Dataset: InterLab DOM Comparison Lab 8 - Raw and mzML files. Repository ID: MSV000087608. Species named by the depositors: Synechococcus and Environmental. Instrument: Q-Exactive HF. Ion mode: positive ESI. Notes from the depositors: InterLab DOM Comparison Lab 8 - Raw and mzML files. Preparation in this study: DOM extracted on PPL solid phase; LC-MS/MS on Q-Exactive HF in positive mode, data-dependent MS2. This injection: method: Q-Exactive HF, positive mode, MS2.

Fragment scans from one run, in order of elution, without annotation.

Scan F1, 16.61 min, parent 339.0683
(334.063,24)
(316.052,100)
(307.118,3)
(306.067,10)
(301.689,4)
(298.041,15)
(295.765,3)
(288.057,21)
(247.015,3)
(224.812,3)
(221.257,21)
(120.981,5)
(102.970,11)
(84.960,56)

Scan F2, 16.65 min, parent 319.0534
(283.170,6)
(273.022,21)
(255.011,39)
(250.006,89)
(231.995,100)
(76.966,5)
(67.008,5)

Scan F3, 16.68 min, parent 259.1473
(245.174,8)
(235.870,34)
(225.886,33)
(217.111,100)
(213.224,6)
(207.876,23)
(163.148,8)
(145.090,7)
(124.082,5)
(56.920,5)

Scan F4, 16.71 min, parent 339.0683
(339.068,6)
(334.063,27)
(316.052,100)
(306.067,10)
(301.691,14)
(301.138,4)
(298.042,20)
(288.057,25)
(224.215,4)
(197.825,4)
(120.981,6)
(107.139,4)
(102.971,10)
(84.960,66)

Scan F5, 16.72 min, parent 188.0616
(182.952,9)
(181.951,6)
(174.051,44)
(165.046,58)
(164.941,9)
(163.940,11)
(156.041,7)
(146.020,20)
(137.014,26)
(124.946,6)
(123.946,13)
(105.935,6)
(57.071,100)
(55.935,10)

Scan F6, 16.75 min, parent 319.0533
(296.072,6)
(273.022,17)
(268.017,7)
(255.011,49)
(250.006,97)
(231.995,100)
(186.051,6)
(173.194,6)
(86.097,5)

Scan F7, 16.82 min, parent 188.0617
(182.952,10)
(181.951,6)
(174.051,43)
(165.046,61)
(164.942,7)
(163.940,10)
(156.041,7)
(146.961,6)
(146.020,20)
(137.014,26)
(128.951,6)
(123.946,8)
(57.071,100)
(55.935,8)

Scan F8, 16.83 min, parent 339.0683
(339.068,7)
(334.062,27)
(316.053,100)
(315.886,5)
(306.067,11)
(301.694,8)
(298.042,15)
(288.057,19)
(184.966,4)
(120.981,5)
(102.971,13)
(94.128,4)
(94.012,4)
(84.960,62)

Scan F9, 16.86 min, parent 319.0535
(296.071,7)
(273.022,20)
(270.702,6)
(255.011,47)
(250.134,6)
(250.006,87)
(231.995,100)
(223.079,6)
(213.985,9)
(74.007,5)
(70.095,6)
(57.071,5)

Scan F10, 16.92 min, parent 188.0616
(182.953,7)
(181.951,6)
(174.051,40)
(165.046,57)
(164.942,6)
(163.940,6)
(156.040,7)
(146.962,4)
(146.020,16)
(137.015,27)
(128.071,5)
(123.946,8)
(57.071,100)
(55.935,8)

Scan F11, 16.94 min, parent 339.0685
(339.069,7)
(335.066,3)
(334.063,23)
(316.052,100)
(315.885,3)
(306.069,12)
(301.695,4)
(298.042,21)
(288.057,25)
(219.011,34)
(150.921,3)
(120.981,8)
(102.971,16)
(84.960,67)

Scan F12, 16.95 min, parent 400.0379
(331.017,8)
(301.702,12)
(301.685,9)
(287.963,8)
(225.962,11)
(217.195,100)
(69.944,9)

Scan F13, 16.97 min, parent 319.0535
(296.071,10)
(294.817,5)
(286.889,5)
(273.021,32)
(255.011,43)
(250.006,84)
(240.009,6)
(231.995,100)
(221.140,28)
(221.126,12)
(212.071,6)
(198.029,6)
(111.859,5)
(57.071,8)

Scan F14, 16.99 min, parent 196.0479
(172.977,26)
(167.972,10)
(154.990,7)
(149.961,19)
(139.070,9)
(131.974,77)
(131.951,10)
(126.972,8)
(125.964,9)
(119.951,8)
(113.964,100)
(90.948,8)
(72.938,13)
(57.071,82)
